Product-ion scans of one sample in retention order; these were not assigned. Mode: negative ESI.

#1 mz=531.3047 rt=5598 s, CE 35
243.0191	10
257.8787	6
285.8536	7
288.7968	5
355.2904	12
439.4260	10
471.3901	12
475.3221	6
480.2817	11
481.3548	100
487.1920	9
496.2214	76
513.5291	20
514.2109	14

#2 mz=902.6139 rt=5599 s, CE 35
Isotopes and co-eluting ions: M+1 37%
271.0776	67
282.2546	63
432.3073	43
625.6422	22
626.3538	100
652.3801	23
724.9260	98
754.2023	29
798.7159	32
817.8849	43
838.6419	59
856.3902	79
858.3307	40
883.5015	77

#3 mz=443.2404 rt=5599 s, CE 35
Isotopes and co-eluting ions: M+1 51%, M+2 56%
218.2208	17
292.9683	19
357.4260	19
371.2981	18
381.1279	17
383.1755	27
387.3843	100
389.3916	82
397.1931	53
398.4332	24
399.4912	41
407.2125	42
424.4947	17
425.4395	56

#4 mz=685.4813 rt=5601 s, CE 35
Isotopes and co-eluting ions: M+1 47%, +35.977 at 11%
255.2902	30
279.3090	100
423.3231	27
447.6617	4
625.5393	8
639.0925	5
649.3836	6
667.1249	3
667.7576	9
671.7413	3

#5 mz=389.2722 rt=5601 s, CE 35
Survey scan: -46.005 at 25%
371.3127	100
372.3783	13
373.3521	13

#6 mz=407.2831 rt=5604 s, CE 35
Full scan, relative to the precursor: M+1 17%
343.3656	10
389.3599	100

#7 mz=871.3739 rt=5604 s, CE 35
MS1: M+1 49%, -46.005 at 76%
441.2509	92
445.0825	44
496.3199	39
497.2706	18
559.5814	50
561.3907	27
582.5848	36
599.4331	31
611.6514	20
623.4937	100
720.2289	49
793.1841	25
822.3872	32
824.8398	66

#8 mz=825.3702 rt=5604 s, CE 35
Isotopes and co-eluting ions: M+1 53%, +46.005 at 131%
268.2844	7
269.1233	100
311.2912	6
353.1126	4
443.1122	6
494.4037	9
545.2736	17
563.3392	30
675.5053	5
693.4270	67
729.6213	4
780.3965	4
781.1484	6
806.5176	9

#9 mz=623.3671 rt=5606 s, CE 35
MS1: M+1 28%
480.3052	100
579.2712	6
604.9548	6
605.6530	6

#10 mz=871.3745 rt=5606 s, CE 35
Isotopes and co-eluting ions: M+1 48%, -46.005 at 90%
571.4422	22
585.5236	20
613.4172	15
615.3580	23
726.1763	13
760.8214	21
775.7549	14
782.8760	18
798.8621	51
809.5668	14
817.9096	14
837.1688	16
839.5798	35
852.7394	100

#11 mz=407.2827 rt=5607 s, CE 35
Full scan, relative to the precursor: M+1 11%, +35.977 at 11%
343.3857	8
389.3613	100

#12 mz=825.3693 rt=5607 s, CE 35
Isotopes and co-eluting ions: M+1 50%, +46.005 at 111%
267.9839	4
269.0685	100
443.3353	6
480.4837	3
545.2865	15
563.3436	40
675.4632	5
693.4738	63
745.5358	6
790.5894	3
807.6487	3

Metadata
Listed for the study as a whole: Petroselinum crispum, blank sample
Mass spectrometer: LTQ-FT (Thermo Fisher Scientific)
Sample: cultivar: Paramount; tissue: root; organism: Petroselinum crispum; treatment: cultivation shelf grown
Study: LC-MS analysis of parsley
